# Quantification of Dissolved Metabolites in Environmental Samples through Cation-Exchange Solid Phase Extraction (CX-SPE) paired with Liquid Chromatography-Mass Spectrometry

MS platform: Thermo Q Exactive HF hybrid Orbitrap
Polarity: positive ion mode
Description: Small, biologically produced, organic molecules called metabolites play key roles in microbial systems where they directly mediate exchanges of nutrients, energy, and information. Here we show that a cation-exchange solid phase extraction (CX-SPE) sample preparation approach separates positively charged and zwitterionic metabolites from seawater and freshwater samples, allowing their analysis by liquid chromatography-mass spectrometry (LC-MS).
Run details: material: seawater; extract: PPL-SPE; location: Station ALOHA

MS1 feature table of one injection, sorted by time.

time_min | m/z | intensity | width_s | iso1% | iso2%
2.24 | 178.086 | 7.0e4 | 31 | - | -
2.24 | 167.070 | 7.0e4 | 9 | - | -
2.24 | 260.113 | 6.7e4 | 5 | - | -
2.24 | 346.186 | 6.6e4 | 33 | - | -
2.26 | 266.139 | 1.9e5 | 5 | - | -
2.26 | 226.108 | 1.9e5 | 5 | - | -
2.26 | 186.113 | 1.8e5 | 6 | - | -
2.26 | 223.108 | 1.8e5 | 5 | - | -
2.26 | 430.303 | 1.7e5 | 4 | - | -
2.26 | 238.108 | 1.7e5 | 6 | - | -
2.26 | 188.092 | 1.7e5 | 6 | - | -
2.26 | 155.070 | 1.7e5 | 5 | - | -
2.26 | 144.102 | 1.7e5 | 7 | - | -
2.26 | 370.208 | 1.6e5 | 6 | - | -
2.26 | 154.086 | 1.6e5 | 8 | - | -
2.26 | 252.123 | 1.6e5 | 5 | - | -
2.26 | 149.071 | 1.5e5 | 8 | - | -
2.26 | 248.128 | 1.4e5 | 5 | - | -
2.26 | 174.113 | 1.4e5 | 6 | - | -
2.26 | 295.129 | 1.3e5 | 6 | - | -
2.26 | 109.065 | 1.2e5 | 7 | - | -
2.26 | 138.055 | 1.2e5 | 6 | - | -
2.26 | 134.071 | 1.2e5 | 9 | - | -
2.26 | 219.123 | 1.2e5 | 5 | - | -
2.26 | 380.172 | 1.1e5 | 9 | - | -
2.26 | 372.166 | 1.1e5 | 5 | - | -
2.26 | 256.118 | 1.1e5 | 4 | - | -
2.26 | 412.196 | 1.1e5 | 13 | - | -
2.26 | 323.160 | 1.0e5 | 6 | - | -
2.26 | 371.265 | 1.0e5 | 4 | - | -
2.26 | 396.201 | 9.9e4 | 7 | - | -
2.26 | 258.134 | 9.9e4 | 9 | - | -
2.26 | 286.129 | 9.8e4 | 7 | - | -
2.26 | 295.165 | 9.8e4 | 15 | - | -
2.26 | 394.187 | 9.7e4 | 16 | - | -
2.26 | 284.150 | 9.6e4 | 7 | - | -
2.26 | 280.118 | 9.5e4 | 5 | - | -
2.26 | 285.144 | 9.4e4 | 10 | - | -
2.26 | 107.086 | 9.4e4 | 8 | - | -
2.26 | 87.045 | 9.3e4 | 4 | - | -
2.26 | 264.144 | 9.2e4 | 8 | - | -
2.26 | 360.224 | 9.2e4 | 12 | - | -
2.26 | 276.144 | 8.8e4 | 9 | - | -
2.26 | 410.217 | 8.5e4 | 10 | - | -
2.26 | 135.081 | 7.8e4 | 8 | - | -
2.26 | 320.171 | 7.8e4 | 8 | - | -
2.26 | 113.060 | 7.7e4 | 7 | - | -
2.26 | 323.124 | 7.7e4 | 6 | - | -
2.26 | 324.144 | 7.6e4 | 19 | - | -
2.26 | 277.155 | 7.6e4 | 25 | - | -
2.26 | 358.150 | 7.5e4 | 23 | - | -
2.26 | 132.102 | 7.4e4 | 9 | - | -
2.26 | 139.075 | 7.3e4 | 9 | - | -
2.26 | 185.081 | 7.2e4 | 7 | - | -
2.26 | 323.149 | 7.1e4 | 8 | - | -
2.26 | 280.155 | 7.1e4 | 8 | - | -
2.26 | 82.066 | 7.1e4 | 6 | - | -
2.26 | 234.113 | 7.0e4 | 12 | - | -
2.26 | 306.155 | 6.8e4 | 8 | - | -
2.26 | 227.103 | 6.7e4 | 6 | - | -
2.26 | 315.156 | 6.7e4 | 9 | - | -
2.26 | 355.186 | 5.2e4 | 7 | - | -
2.26 | 121.065 | 5.2e4 | 7 | - | -
2.28 | 207.123 | 2.0e5 | 5 | - | -
2.28 | 187.108 | 1.7e5 | 9 | - | -
2.28 | 142.123 | 1.4e5 | 4 | - | -
2.28 | 246.182 | 1.2e5 | 4 | - | -
2.28 | 311.181 | 1.1e5 | 4 | - | -
2.28 | 163.098 | 9.2e4 | 9 | - | -
2.28 | 346.208 | 9.1e4 | 7 | - | -
2.28 | 562.344 | 6.5e4 | 6 | - | -
2.28 | 107.050 | 5.5e4 | 28 | - | -
2.32 | 474.291 | 6.6e4 | 13 | - | -
2.32 | 438.179 | 5.4e4 | 17 | - | -
2.32 | 153.066 | 3.4e4 | 28 | - | -
2.34 | 225.207 | 1.9e5 | 60 | - | -
2.34 | 422.184 | 1.0e5 | 21 | - | -
2.34 | 336.146 | 5.8e4 | 19 | - | -
2.36 | 123.056 | 3.7e4 | 40 | - | -
2.36 | 615.261 | 3.6e4 | 31 | - | -
2.36 | 89.108 | 3.1e4 | 91 | - | -
2.37 | 656.253 | 6.1e4 | 21 | - | -
2.37 | 578.275 | 4.1e4 | 20 | - | -
2.37 | 126.078 | 3.9e4 | 36 | - | -
2.37 | 252.049 | 3.4e4 | 87 | - | -
2.37 | 248.113 | 3.1e4 | 9 | - | -
2.39 | 505.222 | 6.3e4 | 17 | - | -
2.39 | 119.061 | 5.6e4 | 10 | - | -
2.39 | 198.124 | 5.0e4 | 25 | - | -
2.39 | 123.041 | 4.9e4 | 24 | - | -
2.39 | 297.181 | 4.3e4 | 14 | - | -
2.39 | 236.081 | 3.4e4 | 23 | - | -
2.39 | 122.060 | 2.8e4 | 8 | - | -
2.39 | 284.197 | 2.4e4 | 6 | - | -
2.40 | 272.144 | 4.0e4 | 53 | - | -
2.40 | 613.246 | 2.9e4 | 6 | - | -
2.40 | 407.050 | 2.8e4 | 25 | - | -
2.45 | 198.149 | 2.6e4 | 28 | - | -
2.46 | 61.049 | 3.2e4 | 12 | - | -
2.46 | 91.095 | 2.9e4 | 18 | - | -
2.46 | 253.119 | 2.3e4 | 27 | - | -
2.48 | 115.087 | 2.0e5 | 4 | - | -
2.48 | 102.067 | 1.9e5 | 4 | - | -
2.48 | 103.087 | 1.8e5 | 4 | - | -
2.48 | 163.098 | 1.7e5 | 4 | - | -
2.48 | 99.092 | 1.5e5 | 4 | - | -
2.48 | 150.103 | 1.5e5 | 4 | - | -
2.48 | 89.072 | 1.4e5 | 10 | - | -
2.48 | 126.066 | 1.4e5 | 16 | - | -
2.48 | 168.113 | 1.4e5 | 6 | - | -
2.48 | 149.082 | 1.4e5 | 4 | - | -
2.48 | 181.109 | 1.3e5 | 5 | - | -
2.48 | 128.082 | 1.3e5 | 4 | - | -
2.48 | 139.098 | 1.3e5 | 8 | - | -
2.48 | 117.066 | 1.3e5 | 5 | - | -
2.48 | 145.097 | 1.3e5 | 4 | - | -
2.48 | 138.103 | 1.2e5 | 4 | - | -
2.48 | 138.066 | 1.1e5 | 11 | - | -
2.48 | 100.087 | 1.1e5 | 6 | - | -
2.48 | 152.082 | 1.1e5 | 4 | - | -
2.48 | 167.093 | 1.1e5 | 4 | - | -
2.48 | 164.093 | 1.1e5 | 4 | - | -
2.48 | 142.098 | 1.1e5 | 5 | - | -
2.48 | 208.119 | 1.0e5 | 4 | - | -
2.48 | 175.098 | 1.0e5 | 4 | - | -
2.48 | 131.082 | 8.8e4 | 5 | - | -
2.48 | 156.077 | 8.5e4 | 14 | - | -
2.48 | 114.067 | 8.5e4 | 4 | - | -
2.48 | 108.056 | 7.6e4 | 5 | - | -
2.48 | 144.077 | 6.9e4 | 20 | - | -
2.48 | 143.082 | 6.8e4 | 10 | - | -
2.48 | 141.102 | 5.7e4 | 5 | - | -
2.48 | 164.082 | 4.2e4 | 7 | - | -
2.48 | 195.088 | 3.9e4 | 13 | - | -
2.48 | 84.045 | 3.5e4 | 23 | - | -
2.48 | 68.050 | 3.0e4 | 40 | - | -
2.48 | 120.056 | 2.5e4 | 6 | - | -
2.50 | 106.065 | 1.9e4 | 13 | - | -
2.51 | 72.045 | 5.1e4 | 320 | - | -
2.51 | 112.062 | 4.1e4 | 19 | - | -
2.51 | 126.055 | 1.8e4 | 19 | - | -
2.53 | 105.070 | 2.0e4 | 9 | - | -
2.54 | 96.045 | 1.7e5 | 16 | - | -
2.54 | 324.077 | 2.8e4 | 62 | - | -
2.54 | 111.044 | 2.7e4 | 27 | - | -
2.54 | 311.160 | 2.6e4 | 9 | - | -
2.54 | 221.129 | 2.4e4 | 8 | - | -
2.54 | 132.056 | 2.3e4 | 16 | - | -
2.57 | 382.200 | 2.0e4 | 7 | - | -
2.59 | 231.084 | 7.8e4 | 25 | - | -
2.59 | 354.051 | 2.6e4 | 12 | - | -
2.59 | 125.060 | 2.4e4 | 17 | - | -
2.59 | 114.055 | 2.3e4 | 7 | - | -
2.59 | 213.160 | 2.0e4 | 7 | - | -
2.59 | 416.214 | 1.8e4 | 8 | - | -
2.59 | 154.050 | 1.7e4 | 7 | - | -
2.61 | 255.207 | 2.0e4 | 8 | - | -
2.61 | 180.159 | 1.9e4 | 6 | - | -
2.61 | 386.181 | 1.8e4 | 7 | - | -
2.61 | 78.956 | 1.7e4 | 7 | - | -
2.62 | 135.055 | 2.9e4 | 24 | - | -
2.62 | 211.294 | 2.8e4 | 24 | - | -
2.62 | 255.163 | 2.8e4 | 15 | - | -
2.62 | 235.108 | 2.0e4 | 36 | - | -
2.65 | 251.055 | 3.1e4 | 30 | - | -
2.65 | 99.045 | 2.3e4 | 24 | - | -
2.65 | 249.133 | 2.0e4 | 12 | - | -
2.65 | 326.160 | 1.7e4 | 12 | - | -
2.67 | 226.128 | 1.7e5 | 17 | - | -
2.67 | 297.154 | 4.0e4 | 19 | - | -
2.67 | 680.480 | 3.1e4 | 257 | - | -
2.67 | 224.100 | 2.6e4 | 39 | - | -
2.67 | 244.133 | 2.5e4 | 8 | - | -
2.67 | 119.086 | 2.0e4 | 13 | - | -
2.67 | 506.206 | 1.8e4 | 6 | - | -
2.68 | 382.130 | 1.3e5 | 277 | - | -
2.68 | 269.035 | 6.7e4 | 185 | - | -
2.68 | 267.155 | 4.7e4 | 17 | - | -
2.68 | 202.180 | 3.5e4 | 26 | - | -
2.68 | 398.125 | 3.1e4 | 29 | - | -
2.68 | 93.034 | 2.6e4 | 31 | - | -
2.68 | 207.124 | 2.3e4 | 14 | - | -
2.68 | 145.076 | 2.3e4 | 16 | - | -
2.68 | 271.129 | 2.1e4 | 18 | - | -
2.68 | 302.181 | 2.1e4 | 6 | - | -
2.68 | 260.150 | 1.8e4 | 8 | - | -
2.70 | 162.033 | 4.4e4 | 16 | - | -
2.70 | 128.107 | 3.6e4 | 80 | - | -
2.70 | 430.265 | 3.1e4 | 28 | - | -
2.70 | 98.097 | 2.7e4 | 66 | - | -
2.70 | 262.144 | 2.6e4 | 8 | - | -
2.70 | 512.504 | 2.5e4 | 4 | - | -
2.70 | 212.900 | 2.5e4 | 19 | - | -
2.70 | 172.153 | 2.3e4 | 9 | - | -
2.70 | 67.030 | 2.1e4 | 15 | - | -
2.72 | 146.060 | 3.0e4 | 16 | - | -
2.72 | 227.438 | 1.9e4 | 12 | - | -
2.75 | 186.149 | 2.6e4 | 18 | - | -
2.76 | 282.030 | 7.2e4 | 341 | - | -
2.76 | 178.159 | 4.3e4 | 39 | - | -
2.76 | 388.197 | 2.3e4 | 17 | - | -
2.76 | 251.139 | 2.3e4 | 18 | - | -
2.76 | 406.057 | 2.0e4 | 8 | - | -
2.78 | 253.191 | 4.8e4 | 34 | - | -
2.78 | 229.199 | 3.2e4 | 21 | - | -
2.78 | 291.134 | 2.2e4 | 8 | - | -
2.78 | 146.081 | 2.0e4 | 22 | - | -
2.78 | 85.040 | 2.0e4 | 13 | - | -
2.78 | 421.048 | 1.8e4 | 7 | - | -
2.79 | 294.134 | 3.1e4 | 60 | - | -
2.79 | 352.321 | 2.3e4 | 11 | - | -
2.79 | 144.928 | 2.1e4 | 21 | - | -
2.79 | 179.118 | 2.1e4 | 8 | - | -
2.82 | 355.934 | 2.0e5 | 12 | - | -
2.82 | 103.087 | 1.7e5 | 4 | - | -
2.82 | 484.058 | 2.6e4 | 24 | - | -
2.82 | 109.102 | 2.6e4 | 38 | - | -
2.82 | 245.079 | 2.4e4 | 39 | - | -
2.82 | 151.012 | 2.1e4 | 8 | - | -
2.82 | 221.129 | 1.9e4 | 8 | - | -
2.84 | 500.922 | 1.2e5 | 8 | - | -
2.84 | 502.920 | 1.0e5 | 8 | - | -
2.84 | 399.972 | 8.0e4 | 13 | - | -
2.84 | 237.911 | 8.0e4 | 8 | - | -
2.84 | 149.014 | 5.2e4 | 16 | - | -
2.84 | 181.033 | 5.2e4 | 8 | - | -
2.84 | 384.978 | 4.8e4 | 12 | - | -
2.84 | 189.020 | 4.6e4 | 13 | - | -
2.84 | 519.947 | 4.3e4 | 7 | - | -
2.84 | 398.994 | 4.2e4 | 12 | - | -
2.84 | 442.869 | 4.1e4 | 7 | - | -
2.84 | 322.848 | 3.8e4 | 5 | - | -
2.84 | 366.211 | 2.6e4 | 19 | - | -
2.84 | 339.921 | 1.9e4 | 5 | - | -
2.86 | 397.974 | 1.9e5 | 13 | - | -
2.86 | 458.025 | 1.7e5 | 14 | - | -
2.86 | 179.035 | 1.2e5 | 8 | - | -
2.86 | 372.961 | 1.0e5 | 13 | - | -
2.86 | 103.956 | 7.4e4 | 8 | - | -
2.86 | 680.995 | 7.3e4 | 13 | - | -
2.86 | 324.846 | 6.2e4 | 6 | - | -
2.86 | 269.966 | 6.0e4 | 5 | - | -
2.86 | 464.993 | 5.7e4 | 11 | - | -
2.86 | 357.967 | 5.1e4 | 12 | - | -
2.86 | 254.938 | 5.1e4 | 8 | - | -
2.86 | 517.949 | 4.5e4 | 8 | - | -
2.86 | 466.991 | 4.4e4 | 10 | - | -
2.86 | 341.872 | 4.4e4 | 4 | - | -
2.86 | 416.021 | 4.3e4 | 12 | - | -
2.86 | 267.968 | 4.3e4 | 7 | - | -
2.86 | 444.867 | 3.8e4 | 6 | - | -
2.86 | 339.874 | 3.8e4 | 4 | - | -
2.86 | 315.044 | 2.3e4 | 4 | - | -
2.87 | 152.949 | 3.3e4 | 13 | - | -
2.87 | 202.217 | 2.3e4 | 7 | - | -
2.87 | 191.018 | 2.3e4 | 8 | - | -
2.89 | 116.107 | 7.8e4 | 24 | - | -
2.89 | 224.128 | 2.7e4 | 37 | - | -
2.89 | 443.032 | 2.6e4 | 10 | - | -
2.89 | 131.163 | 2.6e4 | 77 | - | -
2.89 | 125.060 | 2.0e4 | 10 | - | -
2.89 | 204.124 | 2.0e4 | 7 | - | -
2.89 | 91.042 | 1.9e4 | 6 | - | -
2.90 | 678.997 | 1.6e5 | 12 | - | -
2.90 | 186.222 | 5.1e4 | 61 | - | -
2.90 | 198.185 | 2.8e4 | 16 | - | -
2.90 | 244.264 | 2.0e4 | 7 | - | -
2.90 | 172.153 | 2.0e4 | 6 | - | -
2.92 | 620.944 | 4.4e4 | 12 | - | -
2.92 | 105.070 | 2.5e4 | 15 | - | -
2.92 | 195.088 | 2.3e4 | 23 | - | -
2.92 | 318.301 | 2.1e4 | 10 | - | -
2.92 | 322.150 | 2.1e4 | 8 | - | -
2.93 | 183.113 | 2.4e4 | 8 | - | -
2.93 | 279.159 | 2.2e4 | 8 | - | -
2.93 | 410.374 | 2.2e4 | 17 | - | -
2.95 | 244.134 | 2.4e4 | 7 | - | -
2.95 | 315.156 | 2.4e4 | 9 | - | -
2.95 | 300.165 | 2.3e4 | 16 | - | -
2.95 | 108.056 | 2.0e4 | 7 | - | -
2.95 | 156.138 | 1.9e4 | 11 | - | -
2.95 | 242.139 | 1.8e4 | 14 | - | -
2.97 | 200.128 | 2.6e4 | 7 | - | -
2.97 | 91.095 | 2.6e4 | 27 | - | -
2.97 | 298.176 | 2.4e4 | 18 | - | -
2.97 | 61.049 | 1.9e4 | 8 | - | -
2.97 | 203.103 | 1.9e4 | 7 | - | -
2.97 | 204.087 | 1.8e4 | 12 | - | -
2.98 | 160.097 | 1.3e5 | 40 | - | -
2.98 | 460.270 | 3.5e4 | 170 | - | -
2.98 | 391.190 | 3.0e4 | 8 | - | -
2.98 | 144.928 | 2.2e4 | 11 | - | -
3.00 | 213.160 | 2.2e4 | 8 | - | -
3.01 | 207.113 | 2.4e4 | 10 | - | -
3.03 | 271.116 | 2.8e4 | 61 | - | -
3.03 | 240.143 | 2.6e4 | 10 | - | -
3.03 | 230.103 | 2.2e4 | 7 | - | -
3.03 | 300.144 | 2.2e4 | 7 | - | -
3.04 | 69.045 | 1.3e5 | 16 | - | -
3.04 | 84.081 | 3.6e4 | 221 | - | -
3.04 | 108.081 | 2.6e4 | 11 | - | -
3.04 | 188.128 | 2.3e4 | 8 | - | -
3.06 | 96.056 | 6.5e4 | 13 | - | -
3.06 | 168.096 | 3.0e4 | 24 | - | -
3.06 | 105.070 | 2.5e4 | 43 | - | -
3.06 | 229.199 | 2.4e4 | 19 | - | -
3.06 | 318.155 | 2.3e4 | 21 | - | -
3.06 | 253.119 | 2.3e4 | 16 | - | -
3.06 | 411.260 | 2.0e4 | 7 | - | -
3.08 | 123.048 | 3.1e4 | 21 | - | -
3.08 | 158.097 | 2.7e4 | 60 | - | -
3.08 | 214.127 | 2.4e4 | 53 | - | -
3.08 | 430.265 | 2.4e4 | 15 | - | -
3.08 | 132.056 | 2.3e4 | 17 | - | -
3.08 | 318.170 | 2.3e4 | 8 | - | -
3.08 | 234.185 | 2.3e4 | 19 | - | -
3.08 | 247.166 | 2.1e4 | 13 | - | -
3.08 | 151.033 | 2.0e4 | 8 | - | -
3.09 | 120.056 | 6.5e4 | 13 | - | -
3.09 | 204.124 | 2.5e4 | 53 | - | -
3.09 | 297.145 | 2.2e4 | 15 | - | -
3.09 | 271.129 | 2.1e4 | 8 | - | -
3.09 | 217.107 | 2.1e4 | 31 | - | -
3.11 | 91.051 | 7.0e4 | 316 | - | -
3.11 | 259.165 | 3.3e4 | 58 | - | -
3.11 | 484.058 | 2.4e4 | 14 | - | -
3.11 | 67.030 | 2.4e4 | 6 | - | -
3.11 | 183.113 | 2.3e4 | 8 | - | -
3.11 | 226.122 | 2.3e4 | 10 | - | -
3.11 | 164.107 | 2.2e4 | 8 | - | -
3.11 | 218.211 | 1.8e4 | 6 | - | -
3.12 | 175.039 | 8.1e4 | 15 | - | -
3.12 | 295.129 | 3.0e4 | 60 | - | -
3.12 | 200.128 | 2.5e4 | 6 | - | -
3.12 | 302.181 | 2.5e4 | 10 | - | -
3.12 | 220.170 | 2.5e4 | 23 | - | -
3.12 | 211.294 | 2.4e4 | 18 | - | -
3.12 | 167.118 | 2.2e4 | 5 | - | -
3.12 | 164.082 | 2.0e4 | 6 | - | -
3.14 | 284.197 | 3.2e4 | 148 | - | -
3.14 | 216.066 | 3.1e4 | 19 | - | -
3.14 | 106.066 | 2.3e4 | 7 | - | -
3.14 | 125.060 | 2.1e4 | 6 | - | -
3.14 | 311.160 | 2.1e4 | 18 | - | -
3.15 | 223.108 | 3.2e4 | 109 | - | -
3.15 | 663.453 | 2.6e4 | 63 | - | -
3.15 | 148.097 | 2.5e4 | 30 | - | -
3.15 | 135.067 | 2.0e4 | 9 | - | -
3.15 | 283.165 | 2.0e4 | 11 | - | -
3.17 | 131.075 | 6.4e4 | 14 | - | -
3.17 | 410.182 | 2.7e4 | 59 | - | -
3.17 | 381.110 | 2.4e4 | 7 | - | -
3.17 | 212.900 | 2.3e4 | 8 | - | -
3.17 | 336.147 | 2.2e4 | 15 | - | -
3.17 | 388.196 | 2.2e4 | 10 | - | -
3.17 | 276.144 | 2.2e4 | 5 | - | -
3.18 | 270.155 | 2.0e5 | 10 | - | -
3.18 | 141.066 | 3.2e4 | 86 | - | -
3.18 | 148.112 | 2.3e4 | 12 | - | -
3.18 | 244.133 | 2.3e4 | 13 | - | -
3.18 | 210.185 | 2.2e4 | 91 | - | -
3.20 | 154.032 | 1.7e5 | 17 | - | -
3.20 | 298.186 | 4.8e4 | 14 | - | -
3.20 | 181.107 | 3.3e4 | 36 | - | -
3.20 | 236.082 | 3.3e4 | 60 | - | -
3.20 | 172.153 | 3.1e4 | 41 | - | -
3.20 | 207.124 | 3.1e4 | 26 | - | -
3.20 | 68.050 | 3.0e4 | 195 | - | -
3.20 | 394.189 | 2.6e4 | 16 | - | -
3.20 | 615.261 | 2.6e4 | 65 | - | -
3.20 | 170.081 | 2.5e4 | 17 | - | -
3.20 | 213.160 | 2.5e4 | 7 | - | -
3.20 | 179.082 | 1.9e4 | 5 | - | -
3.20 | 152.118 | 1.9e4 | 6 | - | -
3.22 | 240.179 | 8.9e4 | 32 | - | -
3.22 | 235.118 | 3.6e4 | 24 | - | -
3.22 | 335.159 | 2.5e4 | 12 | - | -
3.22 | 316.175 | 2.5e4 | 21 | - | -
3.22 | 188.128 | 2.4e4 | 11 | - | -
3.22 | 197.092 | 2.3e4 | 57 | - | -
3.22 | 91.042 | 2.2e4 | 28 | - | -
3.22 | 133.086 | 2.2e4 | 8 | - | -
3.22 | 322.150 | 2.1e4 | 15 | - | -
3.23 | 412.992 | 2.7e4 | 7 | - | -
3.23 | 438.179 | 2.3e4 | 23 | - | -
3.23 | 411.261 | 2.1e4 | 12 | - | -
3.23 | 329.171 | 1.9e4 | 8 | - | -
3.25 | 372.249 | 2.0e4 | 8 | - | -
3.26 | 315.156 | 2.3e4 | 14 | - | -
3.26 | 235.108 | 2.3e4 | 21 | - | -
3.26 | 268.118 | 2.3e4 | 6 | - | -
3.26 | 204.087 | 2.0e4 | 6 | - | -
3.28 | 302.305 | 3.9e4 | 213 | - | -
3.29 | 139.131 | 3.3e4 | 22 | - | -
3.29 | 91.095 | 2.6e4 | 11 | - | -
3.29 | 85.040 | 2.3e4 | 10 | - | -
3.29 | 253.119 | 2.3e4 | 5 | - | -
3.29 | 318.170 | 2.1e4 | 14 | - | -
3.29 | 135.044 | 1.9e4 | 15 | - | -
3.29 | 179.118 | 1.9e4 | 6 | - | -
